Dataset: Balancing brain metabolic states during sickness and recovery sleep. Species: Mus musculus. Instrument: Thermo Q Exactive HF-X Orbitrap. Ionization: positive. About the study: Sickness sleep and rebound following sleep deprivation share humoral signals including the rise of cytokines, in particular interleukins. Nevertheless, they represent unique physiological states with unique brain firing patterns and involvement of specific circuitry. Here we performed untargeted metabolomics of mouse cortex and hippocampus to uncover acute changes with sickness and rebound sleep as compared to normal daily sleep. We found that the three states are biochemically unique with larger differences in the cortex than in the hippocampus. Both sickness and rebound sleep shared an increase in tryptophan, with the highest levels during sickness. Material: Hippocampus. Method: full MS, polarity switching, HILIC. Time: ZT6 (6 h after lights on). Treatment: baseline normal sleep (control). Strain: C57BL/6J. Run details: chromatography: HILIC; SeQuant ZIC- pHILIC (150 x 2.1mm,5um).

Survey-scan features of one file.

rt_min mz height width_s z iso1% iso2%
6.51 176.0927 7.2e5 7 - - -
6.51 178.1087 7.0e5 9 - - -
6.51 155.0927 6.9e5 12 - - -
6.51 154.0975 6.9e5 12 - - -
6.51 194.1030 6.7e5 7 - - -
6.51 167.0927 6.7e5 11 - - -
6.51 232.1189 6.7e5 8 - - -
6.51 219.0987 6.2e5 12 - - -
6.51 218.1034 6.1e5 9 - - -
6.51 95.0603 5.6e5 8 - - -
6.51 191.0926 5.4e5 11 - - -
6.51 174.0774 5.4e5 10 - - -
6.51 181.1082 5.4e5 11 - - -
6.51 209.1033 5.2e5 7 - - -
6.51 203.1036 5.2e5 7 - - -
6.51 215.1035 5.1e5 6 - - -
6.51 142.0611 5.0e5 12 - - -
6.51 168.0766 4.8e5 10 - - -
6.51 108.0555 4.8e5 10 - - -
6.51 192.0878 4.8e5 15 - - -
6.51 241.1192 4.6e5 12 - - -
6.51 180.0877 4.3e5 8 - - -
6.51 100.0505 4.3e5 11 - - -
6.51 247.1298 4.0e5 12 - - -
6.51 125.0821 4.0e5 25 - - -
6.51 214.1084 3.9e5 10 - - -
6.51 151.0577 3.8e5 9 - - -
6.51 205.1083 3.7e5 10 - - -
6.51 244.1183 3.7e5 14 - - -
6.51 257.1138 3.2e5 12 - - -
6.51 178.0974 3.2e5 10 - - -
6.51 189.1133 3.1e5 8 - - -
6.51 184.1080 2.9e5 10 - - -
6.51 114.0549 2.9e5 14 - - -
6.51 191.1041 2.8e5 11 - - -
6.51 230.1146 2.5e5 9 - - -
6.53 155.0687 4.9e6 9 - - -
6.53 109.0633 4.7e6 8 - - -
6.53 104.0528 1.8e6 14 - - -
6.53 102.0549 5.6e5 14 - - -
6.53 222.1251 5.2e5 19 - - -
6.53 367.1592 4.3e5 12 - - -
6.53 91.0397 4.2e5 12 - - -
6.55 190.1072 4.1e6 9 1 9 -
6.55 107.0653 8.6e5 12 - - -
6.55 99.0665 5.3e5 11 - - -
6.55 153.0770 5.1e5 9 - - -
6.57 128.1069 5.7e6 132 - - -
6.57 214.0906 5.5e6 15 - - -
6.57 125.0709 3.3e6 17 - - -
6.57 156.0886 6.3e5 11 - - -
6.57 158.0447 4.9e5 16 - - -
6.57 150.0738 2.6e5 14 - - -
6.57 234.0492 2.5e5 8 - - -
6.59 155.0687 4.6e6 6 - - -
6.59 158.0762 4.2e5 14 - - -
6.61 98.0712 2.3e6 3 - - -
6.61 112.0868 2.0e6 6 - - -
6.61 110.0712 1.4e6 6 - - -
6.61 202.1799 1.3e6 5 - - -
6.61 122.0712 1.3e6 5 - - -
6.61 123.0552 1.1e6 20 - - -
6.61 84.0556 1.0e6 5 - - -
6.61 136.0869 9.6e5 11 - - -
6.61 99.0552 6.4e5 15 - - -
6.61 101.0345 4.5e5 9 - - -
6.61 117.0658 3.0e5 14 - - -
6.61 113.0820 2.9e5 10 - - -
6.61 143.0814 2.8e5 15 - - -
6.61 131.0814 2.6e5 12 - - -
6.65 122.0811 2.2e6 67 - - -
6.67 224.1127 4.1e6 12 1 8 -
6.67 190.1073 3.7e6 18 - - -
6.67 261.1443 5.1e5 9 - - -
6.70 246.1302 1.2e6 11 2 23 -
6.70 379.0549 2.6e5 8 - - -
6.72 140.1433 3.4e6 17 1 9 -
6.72 315.1579 7.8e5 69 - - -
6.72 491.2528 7.2e5 11 1 21 -
6.74 98.0713 5.2e6 6 - - -
6.74 205.0971 4.2e6 5 - - -
6.74 112.0869 3.0e6 5 - - -
6.74 101.0709 2.5e6 5 - - -
6.74 84.0556 2.1e6 5 - - -
6.74 123.0665 2.0e6 9 - - -
6.74 140.0818 1.9e6 6 - - -
6.74 137.0822 1.4e6 10 - - -
6.74 126.0662 1.2e6 6 - - -
6.74 110.0713 1.2e6 6 - - -
6.74 83.0603 1.1e6 44 - - -
6.74 102.0662 1.1e6 8 - - -
6.74 151.0972 8.2e5 5 - - -
6.74 137.0809 7.7e5 5 - - -
6.74 100.0505 6.9e5 6 - - -
6.74 122.0713 6.4e5 5 - - -
6.74 113.0709 6.2e5 6 - - -
6.74 99.0553 5.8e5 5 - - -
6.74 100.0393 5.7e5 6 - - -
6.74 89.0709 5.3e5 5 - - -
6.74 129.0658 4.2e5 6 - - -
6.74 209.1034 3.6e5 5 - - -
6.74 220.1186 2.9e5 8 - - -
6.74 177.0869 2.7e5 9 - - -
6.74 212.1123 2.5e5 27 - - -
6.74 85.0508 2.5e5 8 - - -
6.76 212.0890 8.8e5 11 - - -
6.76 391.9599 3.1e5 27 - - -
6.78 86.0600 1.3e6 188 - - -
6.78 126.0547 3.4e5 7 - - -
6.78 295.1285 2.7e5 9 - - -
6.80 125.0709 2.9e6 20 - - -
6.80 245.1606 9.2e5 12 - - -
6.80 206.1386 5.2e5 8 - - -
6.82 212.0893 1.2e6 28 - - -
6.82 144.0807 6.0e5 10 - - -
6.82 218.1134 4.6e5 15 - - -
6.82 244.1290 3.5e5 10 - - -
6.82 171.1016 2.9e5 14 - - -
6.83 146.0600 9.7e5 10 - - -
6.83 118.0650 5.9e5 11 - - -
6.83 159.0916 5.1e5 10 - - -
6.83 227.0788 4.4e5 10 - - -
6.83 487.1777 3.7e5 6 - - -
6.83 132.0807 3.5e5 10 - - -
6.83 158.0811 3.1e5 52 - - -
6.83 416.1844 2.9e5 9 - - -
6.83 719.0572 2.6e5 19 - - -
6.85 455.1800 5.0e5 10 1 22 -
6.85 195.1227 3.7e5 55 - - -
6.85 248.1239 2.6e5 15 - - -
6.89 186.0760 1.2e6 16 1 10 -
6.91 204.0866 3.2e6 17 - - -
6.91 313.9828 1.2e6 18 - - -
6.91 711.0689 1.0e6 17 1 21 107
6.91 126.0548 6.0e5 8 - - -
6.91 312.9864 3.5e5 16 - - -
6.93 212.0996 1.1e6 20 - - -
6.93 183.0433 8.5e5 10 - - -
6.93 715.0630 8.3e5 18 1 19 63
6.93 209.0556 7.7e5 9 - - -
6.93 125.0362 7.6e5 23 - - -
6.93 709.0718 5.1e5 17 - - -
6.93 155.0450 4.1e5 9 - - -
6.93 148.0604 3.3e5 33 - - -
6.95 190.1073 2.6e6 14 - - -
6.95 245.0766 2.2e6 9 1 10 -
6.95 204.0531 5.6e5 17 - - -
6.95 212.1059 2.7e5 8 - - -
6.97 222.0970 8.5e5 18 - - -
6.97 314.9825 2.5e5 16 - - -
6.97 338.0498 2.5e5 12 - - -
6.98 210.0609 1.4e6 11 - - -
6.98 97.0049 3.8e5 14 - - -
6.98 208.0450 3.0e5 10 - - -
6.98 198.0971 2.8e5 15 - - -
6.98 123.0205 2.6e5 7 - - -
6.98 205.0899 2.5e5 17 - - -
7.00 148.0967 1.7e6 12 1 7 -
7.00 212.0696 1.1e6 62 - - -
7.00 141.0311 2.8e5 8 - - -
7.00 134.0447 2.4e5 25 - - -
7.02 124.0872 4.5e6 8 - - -
7.02 239.1387 4.2e6 31 - - -
7.04 77.0911 4.8e6 5 - - -
7.04 212.0712 9.6e5 35 - - -
7.04 144.0655 7.9e5 15 - - -
7.04 254.0802 7.5e5 12 - - -
7.04 84.0444 5.9e5 21 - - -
7.04 196.0801 4.7e5 123 - - -
7.04 174.1600 2.9e5 14 - - -
7.06 162.0760 2.1e6 15 1 7 -
7.06 422.1761 5.5e5 8 - - -
7.06 212.1041 4.5e5 16 - - -
7.08 152.0566 5.9e5 11 - - -
7.08 194.1021 5.6e5 10 - - -
7.08 442.2057 4.0e5 8 - - -
7.08 115.0501 2.6e5 9 - - -
7.10 122.0811 2.4e6 8 1 4 10
7.10 436.1918 5.9e5 8 1 25 -
7.10 133.0606 4.5e5 10 - - -
7.10 111.0804 3.0e5 52 - - -
7.12 125.0708 2.7e6 5 - - -
7.12 123.0966 1.3e6 10 - - -
7.12 212.1019 9.2e5 6 - - -
7.12 166.0722 7.6e5 15 - - -
7.12 203.1389 7.3e5 10 - - -
7.12 367.1429 5.2e5 9 1 17 -
7.12 73.0841 4.4e5 10 - - -
7.12 196.0636 3.2e5 9 - - -
7.14 190.1073 2.6e6 78 - - -
7.14 212.0893 1.6e6 15 - - -
7.14 212.1192 1.1e6 23 - - -
7.14 616.1757 6.5e5 53 1 46 -
7.14 83.0603 5.5e5 7 - - -
7.14 124.1110 5.1e5 11 - - -
7.14 329.1737 3.5e5 10 - - -
7.14 212.1129 3.3e5 12 - - -
7.14 335.1873 3.3e5 10 - - -
7.14 212.0787 2.9e5 20 - - -
7.14 119.0832 2.6e5 8 - - -
7.17 84.0807 1.0e6 10 - - -
7.19 112.0869 3.8e5 7 - - -
7.21 125.0709 2.5e6 5 - - -
7.21 160.0967 1.8e6 12 1 7 -
7.21 335.1096 4.2e5 9 - - -
7.23 282.1460 6.5e5 10 - - -
7.25 175.0576 4.5e5 9 - - -
7.25 155.0103 3.3e5 9 - - -
7.25 258.1081 2.7e5 15 - - -
7.25 126.0661 2.7e5 16 - - -
7.27 127.0753 4.1e5 118 - - -
7.29 75.0755 5.5e6 5 - - -
7.29 117.0674 6.2e5 5 - - -
7.29 119.0854 2.9e5 40 - - -
7.31 104.1069 3.1e5 6 - - -
7.32 116.0600 1.8e6 9 - - -
7.32 116.0802 1.7e6 7 - - -
7.32 121.0873 1.6e6 6 1 17 13
7.32 116.0679 1.5e6 10 - - -
7.32 240.1088 6.6e5 11 - - -
7.32 116.0640 4.2e5 11 - - -
7.34 125.0708 2.3e6 14 - - -
7.34 333.1716 1.3e6 11 1 9 -
7.34 231.1336 3.8e5 9 - - -
7.34 157.0970 3.2e5 9 - - -
7.36 198.0888 1.7e6 15 - - -
7.36 117.0675 9.6e5 8 - - -
7.36 141.9990 5.0e5 11 - - -
7.38 170.0922 4.0e6 5 - - -
7.38 162.1123 3.3e6 5 - - -
7.38 327.1578 1.6e6 10 1 13 -
7.38 134.1174 8.9e5 16 - - -
7.38 237.1473 6.7e5 9 - - -
7.38 243.1612 3.3e5 8 - - -
7.38 74.0721 3.1e5 7 - - -
7.40 116.0725 2.5e6 11 - - -
7.40 122.0917 4.2e5 11 - - -
7.40 215.0940 3.7e5 12 - - -
7.40 116.0755 3.5e5 14 - - -
7.40 122.0894 3.0e5 14 - - -
7.40 232.1734 2.9e5 15 - - -
7.42 230.0422 3.4e5 8 - - -
7.44 135.1014 2.5e6 16 - - -
7.44 190.1436 7.8e5 14 - - -
7.44 213.0155 4.6e5 9 - - -
7.46 231.1701 2.6e6 10 - - -
7.46 212.1192 8.5e5 10 - - -
7.46 222.1123 3.2e5 27 - - -
7.46 164.9947 2.7e5 9 - - -
7.47 192.0654 1.0e6 10 - - -
7.49 146.0811 4.0e6 9 1 6 -
7.49 224.1279 2.7e6 81 - - -
7.49 125.0709 2.6e6 20 - - -
7.49 135.1015 2.6e6 24 - - -
7.49 147.0763 3.2e5 18 - - -
7.51 391.9599 4.9e5 27 1 23 -
7.53 122.0815 3.3e6 7 - - -
7.53 204.0979 2.9e5 10 - - -
7.53 302.0994 2.6e5 9 - - -
7.55 239.1388 3.8e6 60 - - -
7.55 199.0364 1.8e6 8 - - -
7.55 182.0809 6.8e5 3 - - -
7.55 313.9827 3.7e5 28 - - -
7.57 116.1433 2.7e5 62 - - -
7.59 124.0869 4.4e6 9 - - -
7.59 184.0877 3.1e6 3 - - -
7.59 247.1651 2.6e6 11 1 11 -
7.59 203.0524 2.1e6 9 - - -
7.59 198.0971 9.7e5 12 - - -
7.59 180.0865 8.4e5 12 - - -
7.59 786.1631 3.3e5 9 - - -
7.59 235.0802 2.8e5 25 - - -
7.61 152.0566 3.6e6 9 - - -
7.61 189.1232 3.0e6 9 1 7 -
7.61 284.0985 2.9e6 9 1 13 -
7.61 423.1820 9.6e5 17 - - -
7.61 143.0814 9.4e5 9 - - -
7.61 85.0283 6.6e5 12 - - -
7.61 276.1954 6.1e5 201 - - -
7.61 127.0389 3.9e5 14 - - -
7.61 84.0807 3.1e5 7 - - -
7.61 306.0803 2.4e5 6 - - -
7.63 162.1078 2.4e6 11 - - -
7.63 162.0767 5.1e5 6 - - -
7.63 247.1286 4.3e5 12 - - -
7.63 133.0606 3.3e5 16 - - -
7.63 97.0283 3.2e5 16 - - -
7.63 158.0924 3.1e5 9 - - -
7.63 145.0494 2.8e5 9 - - -
7.63 445.1643 2.5e5 23 - - -
7.64 212.1208 9.8e5 10 - - -
7.64 225.1311 3.6e5 66 - - -
7.64 350.1205 2.9e5 9 - - -
7.64 226.1073 2.7e5 87 - - -
7.64 234.1081 2.5e5 21 - - -
7.66 138.0823 5.6e6 5 - - -
7.66 156.0748 1.1e6 6 - - -
7.66 162.1240 7.3e5 11 - - -
7.66 218.1102 3.5e5 210 - - -
7.66 161.5137 3.5e5 8 - - -
7.66 153.0910 2.6e5 33 - - -
7.68 130.0674 4.7e6 5 - - -
7.68 269.0392 1.1e6 10 - - -
7.68 103.0389 1.0e6 12 - - -
7.68 194.1175 9.3e5 69 - - -
7.68 215.0941 5.3e5 60 - - -
7.68 191.1108 3.8e5 15 - - -
7.68 162.7140 3.7e5 14 - - -
7.68 325.0345 3.7e5 7 - - -
7.68 257.1239 3.3e5 10 - - -
7.68 105.0334 2.7e5 18 - - -
7.70 163.1094 1.9e6 9 - - -
7.70 102.0913 1.9e6 12 - - -
7.70 275.1345 1.8e6 11 1 9 -
7.70 98.9841 1.5e6 12 - - -
7.70 315.1579 1.1e6 38 1 12 -
7.70 212.0687 9.6e5 24 - - -
7.70 213.0947 9.5e5 158 - - -
7.70 428.1309 8.2e5 8 - - -
7.70 84.0443 6.3e5 11 - - -
7.70 430.1377 5.8e5 8 - - -
7.70 192.1015 4.3e5 8 - - -
7.70 190.0821 2.9e5 11 - - -
7.72 124.0869 4.8e6 9 - - -
7.72 191.1049 4.6e6 6 - - -
7.72 144.0654 4.0e6 6 1 6 -
7.72 98.0776 1.4e6 11 1 11 -
7.72 212.1192 1.2e6 15 - - -
7.72 101.0692 1.1e6 10 - - -
7.72 134.0811 9.4e5 19 - - -
7.72 95.0491 9.4e5 10 - - -
7.72 93.0609 6.7e5 10 - - -
7.72 121.0647 5.3e5 10 - - -
7.72 212.0854 5.2e5 10 - - -
7.72 173.0208 5.1e5 9 - - -
7.72 219.1337 3.9e5 9 - - -
7.72 140.0107 3.6e5 11 - - -
7.72 129.0640 2.7e5 11 - - -
7.72 369.2125 2.6e5 7 - - -
7.74 123.0439 4.9e6 10 1 9 -
7.74 122.0811 4.1e6 12 - - -
7.74 125.0507 3.6e6 10 - - -
7.74 162.1089 2.7e6 10 - - -
7.74 127.0759 2.6e6 10 - - -
7.74 119.0491 2.2e6 10 1 9 -
7.74 91.0542 2.2e6 14 1 14 -
7.74 147.0439 2.1e6 10 1 11 -
7.74 121.0558 1.8e6 10 - - -
7.74 149.0507 1.4e6 10 - - -
7.74 162.1197 1.0e6 9 - - -
7.74 438.1582 9.7e5 9 - - -
7.74 162.1028 8.8e5 6 - - -
7.74 144.0962 7.9e5 8 - - -
7.74 393.1682 5.8e5 9 - - -
7.74 137.0596 4.3e5 6 - - -
7.74 395.1753 3.9e5 12 - - -
7.74 163.0752 3.8e5 108 - - -
7.74 429.0881 3.8e5 165 - - -
7.74 365.1611 3.4e5 8 - - -
7.74 161.5139 3.4e5 6 - - -
7.74 239.1058 3.1e5 10 - - -
7.74 120.0717 2.8e5 10 - - -
7.76 130.0675 5.6e6 7 - - -
7.76 162.0959 4.2e6 11 1 3 -
7.76 156.0742 2.3e6 10 - - -
7.76 202.1799 1.2e6 21 1 23 -
7.76 97.0558 6.3e5 12 - - -
7.76 373.1817 6.1e5 10 - - -
7.76 375.1884 5.1e5 7 - - -
7.76 115.0865 4.3e5 11 - - -
7.76 182.0759 3.9e5 8 - - -
7.76 383.2090 3.8e5 8 - - -
7.76 87.0440 3.3e5 15 - - -
7.76 183.0782 3.0e5 11 - - -
7.76 279.1183 3.0e5 20 - - -
7.78 192.0870 6.6e5 14 - - -
7.78 403.1956 6.4e5 11 - - -
7.78 213.0919 6.1e5 16 - - -
7.78 193.0818 3.8e5 11 - - -
7.79 276.1438 1.7e6 10 1 13 -
7.81 192.0501 2.8e6 27 - - -
7.81 166.0532 1.2e6 10 - - -
7.81 195.1226 3.7e5 24 - - -
7.83 124.0869 4.6e6 14 - - -
7.83 172.1694 1.2e6 19 1 16 -
7.83 134.1175 5.7e5 15 - - -
7.83 144.1018 5.0e5 10 - - -
7.83 617.1791 2.4e5 9 - - -
7.85 172.0669 4.7e6 9 - - -
7.85 234.0768 3.2e6 81 - - -
7.85 212.0721 4.4e5 7 - - -
7.85 344.0907 3.7e5 11 - - -
7.85 154.0434 2.6e5 8 - - -
7.89 124.0968 2.1e6 89 - - -
7.89 148.0967 6.5e5 33 - - -
7.89 313.9828 4.3e5 27 - - -
7.91 250.0506 8.5e5 80 - - -
7.91 262.1282 7.4e5 12 - - -
7.95 217.1545 5.2e5 12 - - -
7.95 104.0790 3.1e5 53 - - -
